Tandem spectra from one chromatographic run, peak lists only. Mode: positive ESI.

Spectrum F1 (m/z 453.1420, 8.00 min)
- 412.2567 (1000)
- 150.0568 (616)
- 215.1270 (535)
- 205.1460 (465)
- 413.2493 (465)
- 413.2725 (462)
- 107.0493 (418)
- 293.0865 (395)
- 322.1816 (395)
- 388.1905 (361)
- 133.1015 (302)
- 326.2495 (302)
- 413.1238 (302)
- 311.2889 (291)
- 413.3809 (291)
- 117.0707 (279)
- 254.0907 (279)
- 348.7250 (279)
- 371.1229 (279)
- 381.2978 (279)
- 121.0184 (267)
- 100.1111 (256)

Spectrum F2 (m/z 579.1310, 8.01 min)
- 207.0669 (1000)
- 149.0237 (304)
- 413.1272 (84)
- 208.0724 (55)
- 150.0347 (49)
- 355.0768 (47)
- 208.0612 (34)
- 150.0254 (30)

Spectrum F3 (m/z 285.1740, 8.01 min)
- 155.0860 (1000)
- 228.1728 (889)
- 227.0773 (844)
- 181.0994 (733)
- 225.1329 (711)
- 127.0783 (666)
- 213.1588 (666)
- 268.0519 (644)
- 270.2148 (644)
- 184.1183 (622)
- 121.0965 (600)
- 148.1277 (578)
- 186.1324 (578)
- 199.0659 (578)
- 71.0117 (555)
- 91.0553 (555)
- 226.8760 (555)
- 271.2300 (555)
- 254.1026 (533)
- 268.0358 (533)
- 186.0675 (511)
- 159.1163 (489)

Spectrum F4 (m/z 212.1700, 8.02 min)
- 130.1238 (1000)
- 88.0737 (148)
- 88.0797 (120)
- 131.1270 (47)
- 102.0904 (41)
- 55.0551 (40)
- 102.1007 (40)
- 81.0772 (38)
- 130.9081 (38)

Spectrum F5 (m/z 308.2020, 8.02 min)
- 267.1757 (1000)
- 153.0909 (803)
- 153.1046 (645)
- 108.0527 (618)
- 161.1065 (592)
- 109.1011 (579)
- 177.1268 (566)
- 226.0880 (566)
- 125.0931 (526)
- 143.0901 (510)
- 308.2035 (487)
- 97.1061 (474)
- 142.0466 (474)
- 296.2415 (434)
- 123.0262 (421)
- 111.0830 (368)
- 250.1913 (368)
- 246.1194 (342)
- 247.1611 (342)
- 120.9730 (329)
- 250.1543 (329)
- 264.1941 (329)

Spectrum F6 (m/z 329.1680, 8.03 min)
- 177.1286 (1000)
- 205.1236 (906)
- 149.1329 (103)
- 121.1049 (102)
- 159.1214 (96)
- 206.1270 (67)
- 178.1366 (60)
- 149.0999 (55)
- 237.1525 (52)
- 178.1290 (52)
- 187.1079 (44)
- 133.1053 (40)
- 135.0854 (32)

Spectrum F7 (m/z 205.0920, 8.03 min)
- 91.0557 (1000)
- 105.0727 (672)
- 135.0843 (667)
- 149.1003 (601)
- 107.0840 (502)
- 131.0816 (305)
- 164.0604 (305)
- 116.0620 (256)
- 121.0715 (256)
- 144.0909 (229)
- 121.1049 (217)
- 79.0614 (198)
- 159.1167 (185)
- 141.0739 (182)
- 164.1188 (167)
- 121.0996 (143)
- 93.0685 (140)
- 124.0816 (121)
- 115.0589 (117)
- 115.0515 (112)
- 146.1029 (111)
- 104.0681 (108)

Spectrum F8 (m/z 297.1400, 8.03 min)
- 205.1248 (1000)
- 177.1264 (903)
- 177.1379 (360)
- 178.1311 (238)
- 159.1236 (234)
- 159.1139 (169)
- 135.0845 (161)
- 121.1062 (151)
- 187.1136 (135)
- 107.0852 (119)
- 135.1172 (114)
- 149.1345 (114)
- 105.0740 (112)
- 121.0967 (89)
- 145.1059 (84)
- 253.1712 (81)
- 280.2115 (80)
- 184.1221 (80)
- 160.1194 (78)
- 144.1002 (76)
- 93.0717 (73)
- 256.1754 (71)

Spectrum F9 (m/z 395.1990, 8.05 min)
- 313.2519 (1000)
- 279.1666 (610)
- 180.0260 (579)
- 253.1104 (569)
- 108.0805 (558)
- 378.2899 (474)
- 349.1704 (452)
- 273.1305 (442)
- 219.0607 (421)
- 195.0714 (389)
- 194.1119 (379)
- 203.1943 (358)
- 222.0138 (347)
- 279.1236 (337)
- 130.0676 (326)
- 215.1821 (326)
- 378.3122 (326)
- 201.0601 (305)
- 355.1422 (305)
- 131.0704 (295)
- 377.1794 (295)
- 318.1286 (284)

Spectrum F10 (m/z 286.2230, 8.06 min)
- 187.1021 (1000)
- 187.1390 (965)
- 186.1403 (930)
- 212.1452 (862)
- 185.0886 (845)
- 191.1066 (810)
- 246.1883 (759)
- 204.1089 (741)
- 155.0153 (724)
- 56.9664 (672)
- 246.2033 (638)
- 254.0269 (603)
- 242.1668 (569)
- 246.1795 (569)
- 257.1126 (569)
- 268.2017 (532)
- 240.1923 (517)
- 258.0801 (512)
- 135.1086 (482)
- 259.1408 (448)
- 268.2575 (443)
- 81.0745 (431)

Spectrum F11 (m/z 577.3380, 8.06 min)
- 478.9697 (1000)
- 301.0797 (787)
- 227.0525 (639)
- 536.0892 (557)
- 407.1707 (508)
- 411.2374 (459)
- 537.0694 (459)
- 324.1059 (442)
- 490.2342 (442)
- 207.0735 (410)
- 287.2508 (393)
- 290.1732 (393)
- 342.0670 (393)
- 390.1379 (393)
- 542.3698 (393)
- 314.3287 (377)
- 340.0777 (377)
- 387.2193 (377)
- 405.1768 (377)
- 221.0209 (360)
- 445.7233 (360)
- 562.7817 (360)

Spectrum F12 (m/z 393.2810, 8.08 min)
- 335.3067 (1000)
- 135.0821 (834)
- 210.1028 (383)
- 290.2451 (322)
- 268.2642 (263)
- 251.1368 (248)
- 251.1480 (197)
- 126.0529 (175)
- 291.2551 (167)
- 159.0898 (155)
- 107.0548 (152)
- 136.0893 (129)
- 336.3127 (125)
- 252.1524 (100)
- 143.0858 (94)
- 335.2746 (92)
- 269.2763 (90)
- 107.0503 (87)
- 131.0937 (86)
- 349.1432 (76)
- 115.0514 (75)
- 172.0472 (75)

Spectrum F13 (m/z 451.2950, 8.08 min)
- 268.2638 (1000)
- 269.2684 (134)
- 411.1999 (102)

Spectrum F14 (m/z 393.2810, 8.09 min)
- 135.0816 (1000)
- 335.3088 (539)
- 251.1445 (400)
- 290.2534 (376)
- 126.0568 (330)
- 277.1631 (204)
- 131.0891 (190)
- 159.0829 (180)
- 187.0809 (167)
- 335.2865 (163)
- 290.2356 (153)
- 187.0720 (150)
- 173.0959 (136)
- 161.0589 (136)
- 210.1055 (134)
- 268.2641 (132)
- 377.2252 (132)
- 336.3175 (122)
- 107.0504 (108)
- 106.0654 (97)
- 336.3075 (97)
- 118.0779 (95)

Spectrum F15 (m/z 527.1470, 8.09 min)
- 509.1527 (1000)
- 509.1692 (533)
- 510.1678 (203)
- 510.1510 (177)
- 124.1229 (166)
- 207.0775 (131)
- 387.1018 (127)
- 301.0089 (112)
- 363.1488 (102)
- 509.3068 (97)
- 268.9441 (94)
- 359.2312 (94)
- 411.2364 (94)
- 252.1946 (89)
- 211.1400 (82)
- 498.3091 (82)
- 467.1225 (74)
- 364.2994 (72)
- 130.0866 (69)
- 296.1419 (69)
- 487.2873 (69)
- 337.9636 (64)

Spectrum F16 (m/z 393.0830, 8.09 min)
- 135.0800 (1000)
- 335.3130 (281)
- 210.1006 (181)
- 187.0771 (156)
- 277.1579 (143)
- 249.1420 (96)
- 321.1181 (96)
- 376.2556 (94)
- 290.2521 (93)
- 251.1457 (89)
- 252.1507 (89)
- 353.1748 (88)
- 224.1608 (86)
- 159.0816 (82)
- 169.0611 (76)
- 126.0543 (67)
- 128.0587 (67)
- 135.1168 (67)
- 195.0834 (66)
- 376.1688 (62)
- 222.1179 (61)
- 143.0827 (59)

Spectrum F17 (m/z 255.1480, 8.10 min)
- 95.0884 (1000)
- 109.1011 (827)
- 149.1386 (742)
- 107.0850 (605)
- 205.1941 (605)
- 185.1168 (542)
- 121.1019 (507)
- 93.0702 (500)
- 186.0993 (498)
- 135.1204 (494)
- 196.1117 (480)
- 149.1300 (477)
- 109.1109 (451)
- 171.0891 (424)
- 95.0840 (387)
- 213.0827 (382)
- 81.0687 (341)
- 221.1401 (341)
- 79.0549 (334)
- 178.0613 (326)
- 186.0894 (322)
- 137.1329 (306)

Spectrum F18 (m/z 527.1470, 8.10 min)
- 509.1547 (1000)
- 510.1597 (476)
- 509.1776 (427)
- 363.1306 (338)
- 509.2661 (236)
- 89.0671 (223)
- 364.1346 (220)
- 152.1070 (215)
- 496.2935 (210)
- 257.1621 (190)
- 135.0832 (184)
- 412.2183 (184)
- 330.0407 (164)
- 445.1668 (164)
- 460.8216 (148)
- 140.0725 (144)
- 266.2449 (128)
- 145.0760 (121)
- 510.1839 (118)
- 135.1135 (115)
- 455.6765 (112)
- 416.1266 (108)

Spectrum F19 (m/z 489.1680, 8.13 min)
- 443.1856 (1000)
- 444.1924 (230)
- 135.0808 (220)
- 349.1451 (68)
- 107.0490 (52)
- 295.1308 (41)
- 395.1444 (37)
- 345.1894 (36)

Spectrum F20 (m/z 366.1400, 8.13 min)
- 241.0790 (1000)
- 241.0904 (873)
- 241.1011 (723)
- 242.0950 (628)
- 225.1235 (492)
- 204.9816 (421)
- 195.1080 (302)
- 79.0564 (294)
- 203.0802 (294)
- 237.0859 (294)
- 246.1019 (294)
- 348.2852 (294)
- 121.0270 (286)
- 275.1352 (278)
- 156.9571 (262)
- 211.0979 (262)
- 253.1371 (254)
- 207.0917 (246)
- 305.1311 (246)
- 163.0667 (230)
- 166.1403 (223)
- 205.1230 (223)

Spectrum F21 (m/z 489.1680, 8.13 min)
- 443.1858 (1000)
- 444.1930 (214)
- 135.0807 (150)
- 349.1407 (72)
- 349.1546 (69)
- 350.1597 (58)
- 161.1026 (45)
- 251.1430 (45)
- 337.9370 (41)
- 305.1624 (37)
- 345.1836 (35)
- 330.2910 (31)

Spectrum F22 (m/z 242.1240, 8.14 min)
- 214.1249 (1000)
- 200.1048 (445)
- 212.1155 (150)
- 200.1191 (140)
- 212.1025 (136)
- 226.1211 (124)
- 227.1272 (102)
- 199.0964 (99)
- 198.0949 (97)
- 227.1375 (85)
- 186.0871 (82)
- 215.1220 (74)
- 182.1035 (50)
- 196.1116 (42)
- 123.1168 (37)
- 186.1306 (36)
- 142.0659 (35)
- 88.0812 (33)

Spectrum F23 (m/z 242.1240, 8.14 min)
- 214.1228 (1000)
- 200.1066 (710)
- 214.1314 (484)
- 200.1171 (287)
- 186.0949 (279)
- 227.1294 (224)
- 95.0879 (222)
- 212.1064 (201)
- 107.0869 (164)
- 228.1436 (153)
- 187.1074 (136)
- 226.1216 (124)
- 199.1091 (122)
- 225.1124 (113)
- 81.0740 (107)
- 123.1197 (99)
- 155.0891 (94)
- 77.0429 (92)
- 170.1044 (88)
- 111.1134 (82)
- 168.0768 (80)
- 209.1182 (80)

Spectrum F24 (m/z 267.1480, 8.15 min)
- 217.2008 (1000)
- 109.1057 (556)
- 161.1320 (476)
- 149.1462 (428)
- 224.1465 (407)
- 121.1075 (380)
- 239.1629 (379)
- 147.1162 (378)
- 191.1820 (355)
- 217.1876 (327)
- 133.1073 (306)
- 224.1390 (295)
- 81.0724 (292)
- 186.1293 (277)
- 196.1147 (260)
- 82.0815 (238)
- 148.1197 (238)
- 252.1809 (233)
- 176.1512 (228)
- 191.0108 (228)
- 210.1385 (228)
- 253.1860 (228)

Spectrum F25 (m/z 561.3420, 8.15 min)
- 539.2723 (1000)
- 404.1920 (850)
- 436.6587 (850)
- 431.0258 (750)
- 315.9880 (700)
- 305.1704 (684)
- 149.0261 (667)
- 544.2756 (653)
- 188.0693 (600)
- 363.1102 (600)
- 221.1205 (550)
- 273.1638 (517)
- 230.0346 (500)
- 300.7365 (500)
- 143.1158 (450)
- 211.0874 (450)
- 207.0680 (433)
- 241.1485 (433)
- 488.1161 (433)
- 515.1611 (433)
- 520.4595 (433)
- 298.1451 (417)

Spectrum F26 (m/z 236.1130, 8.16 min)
- 221.1217 (1000)
- 208.1125 (297)
- 220.1189 (95)
- 207.0968 (83)
- 192.1900 (76)
- 206.1031 (74)
- 145.1085 (73)
- 222.1210 (73)
- 207.1050 (71)
- 98.0619 (67)
- 220.1099 (62)
- 179.0823 (56)
- 109.1045 (47)
- 135.1107 (44)
- 93.0691 (43)
- 152.1071 (43)
- 165.0719 (42)
- 79.0562 (40)
- 195.1251 (39)
- 189.1492 (34)
- 136.9980 (33)
- 119.0893 (30)

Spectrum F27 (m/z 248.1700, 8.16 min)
- 95.0851 (1000)
- 221.1214 (797)
- 146.1019 (696)
- 175.1520 (633)
- 145.1106 (620)
- 128.0670 (595)
- 96.0926 (569)
- 206.0823 (569)
- 232.1079 (569)
- 150.0926 (557)
- 175.1147 (557)
- 233.1211 (532)
- 138.0914 (506)
- 148.1009 (430)
- 121.0995 (392)
- 133.0913 (380)
- 187.0185 (380)
- 103.0502 (342)
- 148.0182 (329)
- 205.1044 (329)
- 121.1070 (304)
- 165.0684 (304)

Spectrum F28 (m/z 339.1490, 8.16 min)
- 252.1676 (1000)
- 279.1935 (582)
- 293.1768 (582)
- 179.0703 (537)
- 267.1641 (508)
- 298.1502 (433)
- 139.9613 (403)
- 147.0824 (403)
- 133.0685 (388)
- 319.0657 (388)
- 322.2428 (373)
- 121.1025 (358)
- 196.1149 (358)
- 284.1689 (358)
- 159.1149 (343)
- 255.7444 (343)
- 224.0570 (314)
- 224.1468 (314)
- 230.0438 (314)
- 308.1830 (314)
- 79.0547 (299)
- 253.1800 (299)

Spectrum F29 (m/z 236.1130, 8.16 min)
- 221.1201 (1000)
- 208.1134 (200)
- 220.1109 (129)
- 222.1252 (103)
- 194.1102 (47)
- 166.0882 (44)
- 98.1026 (42)
- 109.0999 (40)
- 206.1531 (40)
- 161.1329 (39)
- 205.0904 (37)
- 218.1018 (36)
- 145.1071 (36)
- 93.0707 (34)
- 121.1016 (32)
- 149.1310 (31)
- 191.1793 (31)

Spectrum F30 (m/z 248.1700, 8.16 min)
- 124.0919 (1000)
- 105.0707 (824)
- 119.0876 (676)
- 204.0841 (574)
- 107.0792 (441)
- 202.1599 (426)
- 132.0816 (368)
- 84.9604 (353)
- 119.0508 (353)
- 136.1204 (353)
- 148.0858 (353)
- 215.0910 (353)
- 221.1079 (353)
- 246.1408 (353)
- 81.0744 (338)
- 120.9548 (338)
- 178.1192 (338)
- 135.1150 (324)
- 143.0549 (324)
- 232.1193 (324)
- 154.1245 (309)
- 179.0880 (309)

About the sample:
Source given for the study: cover crops
Preparation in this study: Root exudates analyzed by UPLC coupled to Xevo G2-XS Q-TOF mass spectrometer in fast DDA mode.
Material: root exudate
Title: CoverCrop RootExudates LCMS/MS DDA
Tags: cover crops
Accession: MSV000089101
